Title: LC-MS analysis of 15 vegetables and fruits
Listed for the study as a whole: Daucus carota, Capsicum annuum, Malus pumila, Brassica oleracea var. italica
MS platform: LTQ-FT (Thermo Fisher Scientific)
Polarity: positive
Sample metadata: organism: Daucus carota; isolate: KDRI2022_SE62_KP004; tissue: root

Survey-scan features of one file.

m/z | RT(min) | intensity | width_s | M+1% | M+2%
884.312 | 77.35 | 1.9e4 | 22 | - | -
573.213 | 77.35 | 1.2e4 | 17 | - | -
889.256 | 77.35 | 1.1e4 | 26 | - | -
921.253 | 77.35 | 6.8e3 | 38 | - | -
281.248 | 77.35 | 3.4e3 | 21 | - | -
204.086 | 77.41 | 2.0e4 | 549 | - | -
237.087 | 77.41 | 1.7e4 | 273 | - | -
743.203 | 77.41 | 7.1e3 | 68 | - | -
611.602 | 77.41 | 5.2e3 | 21 | - | -
364.269 | 77.63 | 7.2e3 | 134 | - | -
171.076 | 77.63 | 6.2e3 | 235 | - | -
696.416 | 77.70 | 2.8e4 | 16 | - | -
428.372 | 77.70 | 2.3e4 | 16 | - | -
701.368 | 77.70 | 1.6e4 | 16 | - | -
615.794 | 77.70 | 1.0e4 | 61 | - | -
583.255 | 77.77 | 1.7e4 | 21 | - | -
750.988 | 77.77 | 6.4e3 | 38 | - | -
236.092 | 77.77 | 4.4e3 | 85 | - | -
404.318 | 77.77 | 4.2e3 | 38 | - | -
255.196 | 77.77 | 3.9e3 | 37 | - | -
672.378 | 77.77 | 3.6e3 | 30 | - | -
311.221 | 77.83 | 6.9e3 | 219 | - | -
339.235 | 77.83 | 4.9e3 | 43 | - | -
426.287 | 77.83 | 4.4e3 | 60 | - | -
391.284 | 77.91 | 1.3e4 | 562 | - | -
373.239 | 77.91 | 6.4e3 | 285 | - | -
751.770 | 77.98 | 7.6e3 | 34 | - | -
192.065 | 78.06 | 5.8e3 | 60 | - | -
377.289 | 78.06 | 4.5e3 | 68 | - | -
230.102 | 78.06 | 3.6e3 | 25 | - | -
431.147 | 78.21 | 1.2e4 | 16 | - | -
429.207 | 78.21 | 4.3e3 | 55 | - | -
408.276 | 78.28 | 4.6e3 | 39 | - | -
281.247 | 78.28 | 4.0e3 | 34 | - | -
325.211 | 78.40 | 6.6e3 | 63 | - | -
615.790 | 78.48 | 1.1e4 | 191 | - | -
841.125 | 78.48 | 7.2e3 | 90 | - | -
287.222 | 78.48 | 5.1e3 | 38 | - | -
955.578 | 78.56 | 4.0e4 | 15 | 58 | -
337.273 | 78.56 | 3.7e4 | 23 | 25 | -
284.331 | 78.56 | 2.8e4 | 15 | - | -
257.117 | 78.56 | 1.2e4 | 19 | - | -
670.707 | 78.56 | 9.9e3 | 123 | - | -
461.159 | 78.56 | 6.5e3 | 47 | - | -
673.645 | 78.56 | 5.8e3 | 33 | - | -
500.275 | 78.62 | 8.3e3 | 19 | - | -
461.216 | 78.62 | 5.4e3 | 15 | - | -
750.204 | 78.68 | 1.9e4 | 43 | - | -
398.222 | 78.68 | 5.0e3 | 39 | - | -
332.330 | 78.73 | 1.4e4 | 15 | - | -
743.213 | 78.73 | 5.2e3 | 78 | - | -
339.234 | 78.87 | 3.1e3 | 27 | - | -
440.277 | 78.93 | 3.9e4 | 23 | 26 | -
382.245 | 78.93 | 7.2e3 | 93 | - | -
889.240 | 78.93 | 6.4e3 | 52 | - | -
346.283 | 78.93 | 3.8e3 | 35 | - | -
408.274 | 78.99 | 4.3e3 | 44 | - | -
399.236 | 79.06 | 5.9e3 | 99 | - | -
512.270 | 79.11 | 5.2e3 | 23 | - | -
413.232 | 79.11 | 5.2e3 | 42 | - | -
281.246 | 79.11 | 3.4e3 | 28 | - | -
613.713 | 79.19 | 1.5e4 | 34 | - | -
675.331 | 79.19 | 4.2e3 | 30 | - | -
230.103 | 79.19 | 3.6e3 | 27 | - | -
295.227 | 79.26 | 1.0e4 | 22 | - | -
335.218 | 79.26 | 6.8e3 | 19 | - | -
967.414 | 79.37 | 9.5e3 | 64 | - | -
750.970 | 79.37 | 4.5e3 | 37 | - | -
517.185 | 79.43 | 4.2e4 | 21 | 35 | -
672.243 | 79.43 | 3.3e4 | 33 | - | -
376.287 | 79.43 | 2.0e4 | 635 | 27 | -
252.086 | 79.43 | 2.9e3 | 25 | - | -
677.199 | 79.48 | 1.1e4 | 29 | - | -
610.565 | 79.60 | 1.0e4 | 238 | - | -
461.159 | 79.68 | 5.3e4 | 19 | 30 | -
693.172 | 79.68 | 1.7e4 | 26 | - | -
323.127 | 79.68 | 1.4e4 | 29 | - | -
358.367 | 79.75 | 1.8e4 | 19 | - | -
612.645 | 79.80 | 1.8e4 | 219 | - | -
959.683 | 79.80 | 9.9e3 | 50 | - | -
676.595 | 79.80 | 8.3e3 | 106 | - | -
611.599 | 79.80 | 6.2e3 | 49 | - | -
207.159 | 79.80 | 5.4e3 | 44 | - | -
964.822 | 79.86 | 1.6e4 | 250 | - | -
671.962 | 79.86 | 1.5e4 | 293 | - | -
460.281 | 79.86 | 1.3e4 | 15 | - | -
288.253 | 79.86 | 9.2e3 | 22 | - | -
490.375 | 79.86 | 6.6e3 | 22 | - | -
337.273 | 79.92 | 2.3e4 | 26 | - | -
674.481 | 79.92 | 1.8e4 | 111 | - | -
748.641 | 79.92 | 1.7e4 | 128 | - | -
277.179 | 79.92 | 9.2e3 | 19 | - | -
516.248 | 79.92 | 9.1e3 | 23 | - | -
295.190 | 79.99 | 3.1e4 | 26 | - | -
614.739 | 79.99 | 2.1e4 | 243 | - | -
500.273 | 79.99 | 1.4e4 | 26 | - | -
962.243 | 79.99 | 1.3e4 | 232 | - | -
325.255 | 79.99 | 1.0e4 | 408 | - | -
921.250 | 79.99 | 8.5e3 | 73 | - | -
478.185 | 79.99 | 6.7e3 | 22 | - | -
839.165 | 79.99 | 6.7e3 | 47 | - | -
478.217 | 79.99 | 5.4e3 | 22 | - | -
186.076 | 79.99 | 4.5e3 | 28 | - | -
314.341 | 80.05 | 1.5e4 | 16 | - | -
486.290 | 80.05 | 6.5e3 | 85 | - | -
673.643 | 80.05 | 5.9e3 | 56 | - | -
343.266 | 80.12 | 4.8e4 | 444 | 26 | -
383.259 | 80.12 | 1.0e4 | 240 | - | -
846.069 | 80.12 | 7.1e3 | 25 | - | -
313.237 | 80.12 | 4.9e3 | 25 | - | -
230.102 | 80.18 | 3.6e3 | 47 | - | -
355.227 | 80.26 | 5.1e3 | 75 | - | -
285.225 | 80.26 | 4.4e3 | 32 | - | -
485.287 | 80.33 | 2.3e4 | 93 | - | -
377.291 | 80.33 | 5.3e3 | 106 | - | -
192.065 | 80.33 | 5.3e3 | 28 | - | -
374.362 | 80.39 | 3.5e4 | 20 | 29 | -
759.243 | 80.46 | 3.5e4 | 28 | 46 | -
914.303 | 80.46 | 1.3e4 | 24 | - | -
889.229 | 80.53 | 5.9e3 | 24 | - | -
415.227 | 80.53 | 4.8e3 | 40 | - | -
354.317 | 80.53 | 3.8e3 | 16 | - | -
581.151 | 80.60 | 5.4e3 | 114 | - | -
207.159 | 80.60 | 4.8e3 | 62 | - | -
325.212 | 80.66 | 4.8e3 | 97 | - | -
271.209 | 80.72 | 6.3e3 | 51 | - | -
394.298 | 80.72 | 5.2e3 | 125 | - | -
889.244 | 80.77 | 6.2e3 | 27 | - | -
399.252 | 80.77 | 4.3e3 | 34 | - | -
339.235 | 80.77 | 3.6e3 | 55 | - | -
353.268 | 80.82 | 2.6e4 | 26 | - | -
537.303 | 80.82 | 2.1e4 | 26 | - | -
553.275 | 80.82 | 1.6e4 | 22 | - | -
515.319 | 80.82 | 8.1e3 | 22 | - | -
364.265 | 80.82 | 3.6e3 | 38 | - | -
674.059 | 80.82 | 3.0e3 | 22 | - | -
532.348 | 80.89 | 3.9e4 | 18 | 26 | -
497.310 | 80.89 | 2.2e4 | 30 | - | -
676.597 | 80.89 | 6.6e3 | 125 | - | -
743.199 | 80.89 | 6.1e3 | 133 | - | -
171.076 | 80.89 | 5.3e3 | 35 | - | -
256.227 | 80.96 | 6.8e3 | 34 | - | -
839.158 | 80.96 | 5.4e3 | 29 | - | -
643.588 | 81.02 | 4.9e3 | 38 | - | -
921.260 | 81.09 | 7.2e3 | 16 | - | -
359.261 | 81.17 | 2.1e4 | 694 | - | -
408.277 | 81.17 | 3.2e3 | 20 | - | -
613.702 | 81.30 | 1.6e4 | 35 | - | -
751.766 | 81.30 | 6.9e3 | 50 | - | -
546.321 | 81.35 | 9.2e3 | 23 | - | -
382.246 | 81.42 | 6.0e3 | 117 | - | -
364.270 | 81.42 | 5.3e3 | 23 | - | -
355.230 | 81.48 | 6.2e3 | 58 | - | -
287.219 | 81.48 | 2.1e3 | 45 | - | -
299.240 | 81.55 | 4.4e3 | 59 | - | -
381.243 | 81.60 | 1.9e4 | 313 | - | -
281.247 | 81.60 | 4.3e3 | 66 | - | -
333.297 | 81.60 | 3.0e3 | 24 | - | -
297.206 | 81.68 | 9.0e3 | 32 | - | -
390.303 | 81.68 | 6.0e3 | 173 | - | -
398.215 | 81.68 | 4.0e3 | 24 | - | -
889.234 | 81.76 | 5.8e3 | 92 | - | -
743.213 | 81.93 | 6.5e3 | 72 | - | -
376.233 | 81.93 | 3.4e3 | 55 | - | -
430.389 | 82.01 | 3.3e4 | 17 | - | -
295.190 | 82.01 | 2.3e4 | 23 | - | -
542.320 | 82.01 | 1.6e4 | 27 | - | -
558.294 | 82.01 | 1.2e4 | 27 | - | -
615.793 | 82.01 | 1.2e4 | 117 | - | -
537.302 | 82.01 | 1.1e4 | 27 | - | -
261.085 | 82.01 | 4.4e3 | 34 | - | -
1039.673 | 82.08 | 2.9e4 | 22 | - | -
532.349 | 82.08 | 2.1e4 | 21 | - | -
674.481 | 82.08 | 1.8e4 | 75 | - | -
748.640 | 82.08 | 1.5e4 | 44 | - | -
353.268 | 82.08 | 1.3e4 | 17 | - | -
562.952 | 82.08 | 9.6e3 | 39 | - | -
747.861 | 82.08 | 4.9e3 | 36 | - | -
295.226 | 82.15 | 4.3e3 | 71 | - | -
581.153 | 82.15 | 3.7e3 | 32 | - | -
750.203 | 82.20 | 1.8e4 | 159 | - | -
517.185 | 82.20 | 1.6e4 | 21 | - | -
1120.591 | 82.20 | 9.7e3 | 44 | - | -
279.195 | 82.20 | 9.2e3 | 33 | - | -
329.287 | 82.20 | 7.7e3 | 117 | - | -
354.322 | 82.20 | 5.7e3 | 44 | - | -
454.292 | 82.28 | 2.9e4 | 25 | - | -
750.990 | 82.36 | 6.7e3 | 88 | - | -
285.223 | 82.36 | 5.8e3 | 171 | - | -
921.257 | 82.43 | 6.8e3 | 67 | - | -
512.273 | 82.49 | 6.5e3 | 134 | - | -
325.212 | 82.49 | 4.4e3 | 50 | - | -
339.234 | 82.49 | 3.3e3 | 72 | - | -
967.415 | 82.55 | 8.0e3 | 50 | - | -
736.442 | 82.55 | 6.8e3 | 20 | - | -
377.289 | 82.55 | 5.8e3 | 83 | - | -
299.240 | 82.55 | 4.6e3 | 28 | - | -
605.140 | 82.62 | 1.0e4 | 26 | - | -
415.232 | 82.62 | 5.0e3 | 26 | - | -
346.255 | 82.62 | 2.7e3 | 30 | - | -
482.324 | 82.79 | 7.2e4 | 34 | 26 | -
743.201 | 82.86 | 5.6e3 | 32 | - | -
283.261 | 82.93 | 4.2e3 | 16 | - | -
749.419 | 82.93 | 3.3e3 | 24 | - | -
346.284 | 82.99 | 5.8e3 | 54 | - | -
281.247 | 83.05 | 4.3e3 | 59 | - | -
478.298 | 83.05 | 3.6e3 | 25 | - | -
674.481 | 83.26 | 1.3e4 | 17 | - | -
293.211 | 83.26 | 9.4e3 | 32 | - | -
311.221 | 83.26 | 6.7e3 | 66 | - | -
666.607 | 83.26 | 5.0e3 | 75 | - | -
643.591 | 83.32 | 7.2e3 | 58 | - | -
644.602 | 83.32 | 4.7e3 | 40 | - | -
415.230 | 83.40 | 5.5e3 | 28 | - | -
613.699 | 83.53 | 2.4e4 | 48 | - | -
307.117 | 83.53 | 1.2e4 | 27 | - | -
243.174 | 83.53 | 6.7e3 | 28 | - | -
673.219 | 83.62 | 3.9e4 | 301 | - | -
675.747 | 83.62 | 3.2e4 | 60 | - | -
677.018 | 83.62 | 2.9e4 | 23 | - | -
671.962 | 83.62 | 1.7e4 | 147 | - | -
959.681 | 83.62 | 1.4e4 | 93 | - | -
520.259 | 83.62 | 1.4e4 | 28 | - | -
562.947 | 83.62 | 1.1e4 | 57 | - | -
344.222 | 83.62 | 9.9e3 | 23 | - | -
521.278 | 83.62 | 9.1e3 | 23 | - | -
846.076 | 83.62 | 9.0e3 | 54 | - | -
520.189 | 83.62 | 8.0e3 | 33 | - | -
520.489 | 83.62 | 6.3e3 | 32 | - | -
750.203 | 83.71 | 2.7e4 | 81 | - | -
614.739 | 83.71 | 2.6e4 | 114 | - | -
539.316 | 83.71 | 2.3e4 | 28 | - | -
748.641 | 83.71 | 2.2e4 | 76 | - | -
301.180 | 83.71 | 2.1e4 | 28 | - | -
967.419 | 83.71 | 1.6e4 | 56 | - | -
598.318 | 83.71 | 1.5e4 | 28 | - | -
259.169 | 83.71 | 1.3e4 | 23 | - | -
736.444 | 83.71 | 1.1e4 | 90 | - | -
323.240 | 83.71 | 1.1e4 | 293 | - | -
452.242 | 83.71 | 7.6e3 | 28 | - | -
344.268 | 83.71 | 5.8e3 | 169 | - | -
520.542 | 83.71 | 5.2e3 | 23 | - | -
542.321 | 83.78 | 7.7e4 | 33 | 28 | -
613.711 | 83.85 | 2.2e4 | 24 | - | -
612.645 | 83.85 | 1.9e4 | 151 | - | -
751.767 | 83.85 | 9.6e3 | 74 | - | -
341.250 | 83.92 | 6.7e4 | 611 | 21 | -
973.625 | 83.92 | 3.8e4 | 21 | 56 | -
610.565 | 83.92 | 8.6e3 | 159 | - | -
277.179 | 83.92 | 4.7e3 | 21 | - | -
171.076 | 83.92 | 3.2e3 | 38 | - | -
847.061 | 84.00 | 7.7e3 | 57 | - | -
373.239 | 84.00 | 7.3e3 | 122 | - | -
907.576 | 84.08 | 3.3e4 | 20 | - | -
397.217 | 84.08 | 1.5e4 | 58 | - | -
382.244 | 84.14 | 6.4e3 | 43 | - | -
207.159 | 84.19 | 5.2e3 | 15 | - | -
360.263 | 84.42 | 3.7e3 | 22 | - | -
295.190 | 84.49 | 7.9e3 | 25 | - | -
512.273 | 84.49 | 6.9e3 | 61 | - | -
390.302 | 84.49 | 5.2e3 | 53 | - | -
964.818 | 84.55 | 1.1e4 | 35 | - | -
962.241 | 84.55 | 9.3e3 | 34 | - | -
339.236 | 84.55 | 4.1e3 | 35 | - | -
492.309 | 84.55 | 3.6e3 | 25 | - | -
921.250 | 84.62 | 7.7e3 | 93 | - | -
522.283 | 84.68 | 4.1e4 | 40 | 33 | -
610.298 | 84.68 | 8.1e3 | 35 | - | -
610.562 | 84.68 | 7.2e3 | 71 | - | -
673.647 | 84.68 | 5.4e3 | 34 | - | -
667.598 | 84.68 | 5.1e3 | 101 | - | -
748.640 | 84.75 | 1.3e4 | 31 | - | -
207.159 | 84.75 | 4.0e3 | 130 | - | -
368.243 | 84.82 | 1.3e4 | 24 | - | -
373.200 | 84.88 | 7.7e3 | 20 | - | -
283.263 | 84.94 | 5.2e3 | 74 | - | -
399.254 | 84.94 | 4.6e3 | 122 | - | -
613.711 | 85.01 | 1.1e4 | 27 | - | -
581.147 | 85.08 | 5.9e3 | 72 | - | -
392.284 | 85.08 | 3.1e3 | 28 | - | -
615.796 | 85.14 | 9.1e3 | 60 | - | -
311.221 | 85.14 | 5.1e3 | 141 | - | -
611.599 | 85.21 | 6.4e3 | 57 | - | -
846.064 | 85.28 | 5.3e3 | 40 | - | -
436.253 | 85.28 | 4.1e3 | 52 | - | -
307.117 | 85.33 | 2.7e4 | 26 | - | -
959.660 | 85.33 | 8.3e3 | 35 | - | -
967.424 | 85.33 | 7.3e3 | 54 | - | -
346.257 | 85.33 | 3.3e3 | 38 | - | -
372.274 | 85.45 | 1.2e4 | 58 | - | -
355.229 | 85.51 | 4.2e3 | 84 | - | -
236.092 | 85.51 | 3.3e3 | 25 | - | -
675.750 | 85.58 | 2.1e4 | 66 | - | -
271.188 | 85.58 | 7.0e3 | 93 | - | -
751.772 | 85.58 | 6.7e3 | 60 | - | -
357.248 | 85.58 | 5.9e3 | 31 | - | -
280.264 | 85.58 | 5.6e3 | 37 | - | -
614.740 | 85.63 | 1.7e4 | 68 | - | -
392.228 | 85.63 | 3.5e3 | 21 | - | -
680.479 | 85.68 | 5.9e3 | 90 | - | -
475.297 | 85.74 | 1.4e4 | 110 | - | -
967.431 | 85.74 | 8.6e3 | 29 | - | -
281.247 | 85.74 | 5.5e3 | 157 | - | -
286.216 | 85.80 | 8.7e3 | 12 | - | -
245.189 | 85.80 | 5.6e3 | 12 | - | -
512.270 | 85.80 | 5.0e3 | 15 | - | -
534.363 | 85.94 | 3.0e4 | 26 | - | -
539.319 | 85.94 | 2.0e4 | 26 | - | -
355.284 | 85.94 | 1.6e4 | 22 | - | -
555.291 | 85.94 | 1.6e4 | 19 | 42 | -
492.315 | 85.94 | 5.0e3 | 47 | - | -
478.293 | 85.94 | 4.6e3 | 44 | - | -
373.237 | 85.94 | 4.2e3 | 82 | - | -
219.076 | 85.94 | 4.2e3 | 66 | - | -
424.196 | 86.00 | 4.1e4 | 24 | 24 | -
307.117 | 86.00 | 3.9e4 | 24 | 16 | -
499.325 | 86.00 | 1.3e4 | 22 | - | -
445.126 | 86.00 | 1.1e4 | 14 | - | -
325.211 | 86.00 | 5.9e3 | 55 | - | -
672.811 | 86.00 | 3.9e3 | 27 | - | -
429.151 | 86.06 | 1.6e4 | 24 | - | -
1122.346 | 86.06 | 6.7e3 | 21 | - | -
382.246 | 86.06 | 4.2e3 | 87 | - | -
473.347 | 86.11 | 1.4e4 | 21 | - | -
653.529 | 86.11 | 7.6e3 | 43 | - | -
295.226 | 86.17 | 5.0e3 | 87 | - | -
380.914 | 86.17 | 5.0e3 | 43 | - | -
480.307 | 86.24 | 4.9e4 | 32 | 27 | -
967.410 | 86.24 | 9.4e3 | 72 | - | -
841.133 | 86.24 | 5.8e3 | 19 | - | -
510.292 | 86.24 | 4.4e3 | 26 | - | -
512.269 | 86.30 | 5.6e3 | 22 | - | -
261.087 | 86.30 | 4.7e3 | 137 | - | -
315.195 | 86.33 | 1.1e4 | 18 | - | -
921.240 | 86.33 | 6.0e3 | 12 | - | -
279.232 | 86.33 | 4.9e3 | 109 | - | -
239.212 | 86.33 | 3.2e3 | 15 | - | -
673.220 | 86.37 | 2.3e4 | 14 | - | -
736.446 | 86.37 | 6.3e3 | 21 | - | -
392.283 | 86.42 | 3.7e3 | 29 | - | -
354.318 | 86.47 | 9.3e3 | 33 | - | -
667.606 | 86.47 | 6.6e3 | 76 | - | -
291.196 | 86.54 | 7.2e3 | 24 | - | -
743.193 | 86.54 | 7.1e3 | 32 | - | -
276.159 | 86.54 | 6.8e3 | 18 | - | -
675.315 | 86.65 | 4.7e3 | 39 | - | -
346.259 | 86.72 | 2.6e3 | 40 | - | -
311.221 | 86.77 | 3.6e3 | 14 | - | -
889.235 | 86.84 | 6.7e3 | 57 | - | -
373.239 | 86.84 | 4.4e3 | 32 | - | -
663.452 | 86.90 | 8.4e3 | 117 | - | -
843.093 | 87.11 | 5.2e4 | 39 | - | -
438.211 | 87.11 | 4.7e4 | 19 | - | -
452.228 | 87.11 | 4.3e4 | 19 | - | -
387.232 | 87.19 | 7.7e4 | 30 | - | -
445.126 | 87.19 | 5.4e4 | 24 | - | -
964.825 | 87.19 | 5.2e4 | 30 | - | -
339.210 | 87.19 | 4.7e4 | 25 | - | -
555.361 | 87.19 | 4.7e4 | 20 | - | -
610.563 | 87.19 | 3.9e4 | 34 | - | -
429.152 | 87.19 | 3.6e4 | 19 | - | -
452.329 | 87.19 | 3.4e4 | 25 | - | -
596.488 | 87.19 | 2.7e4 | 34 | - | -
297.242 | 87.19 | 1.5e4 | 45 | - | -
415.223 | 87.19 | 1.2e4 | 38 | - | -
764.532 | 87.28 | 7.5e4 | 20 | - | -
763.528 | 87.28 | 7.2e4 | 25 | - | -
919.249 | 87.28 | 7.2e4 | 679 | 52 | -
612.643 | 87.28 | 7.2e4 | 30 | - | -
302.211 | 87.28 | 7.2e4 | 25 | - | -
614.401 | 87.28 | 7.1e4 | 20 | 129 | -
747.085 | 87.28 | 7.1e4 | 30 | - | -
674.482 | 87.28 | 6.5e4 | 30 | - | -
658.427 | 87.28 | 6.0e4 | 20 | - | -
671.960 | 87.28 | 5.7e4 | 30 | - | -
562.954 | 87.28 | 5.4e4 | 25 | - | -
962.245 | 87.28 | 5.1e4 | 30 | - | -
615.792 | 87.28 | 4.1e4 | 30 | - | -
411.305 | 87.28 | 4.0e4 | 15 | - | -
670.705 | 87.28 | 3.8e4 | 30 | - | -
838.650 | 87.28 | 3.5e4 | 25 | - | -
841.112 | 87.28 | 3.4e4 | 30 | - | -
967.426 | 87.28 | 3.4e4 | 39 | - | -
244.177 | 87.28 | 3.2e4 | 34 | - | -
1124.104 | 87.28 | 3.0e4 | 25 | - | -
676.592 | 87.28 | 2.5e4 | 34 | - | -
611.600 | 87.28 | 2.4e4 | 30 | - | -
673.646 | 87.28 | 2.3e4 | 46 | - | -
555.458 | 87.28 | 1.8e4 | 35 | - | -
369.221 | 87.36 | 3.0e4 | 25 | - | -
581.155 | 87.45 | 8.7e3 | 52 | - | -
496.341 | 87.61 | 3.1e4 | 26 | - | -
204.086 | 87.76 | 9.9e3 | 175 | - | -
271.188 | 87.76 | 7.2e3 | 86 | - | -
325.217 | 87.95 | 4.5e3 | 20 | - | -
675.748 | 88.07 | 1.7e4 | 25 | - | -
889.247 | 88.07 | 6.1e3 | 45 | - | -
401.196 | 88.11 | 1.5e4 | 21 | - | -
457.162 | 88.15 | 1.6e4 | 21 | - | -
436.233 | 88.15 | 1.4e4 | 25 | - | -
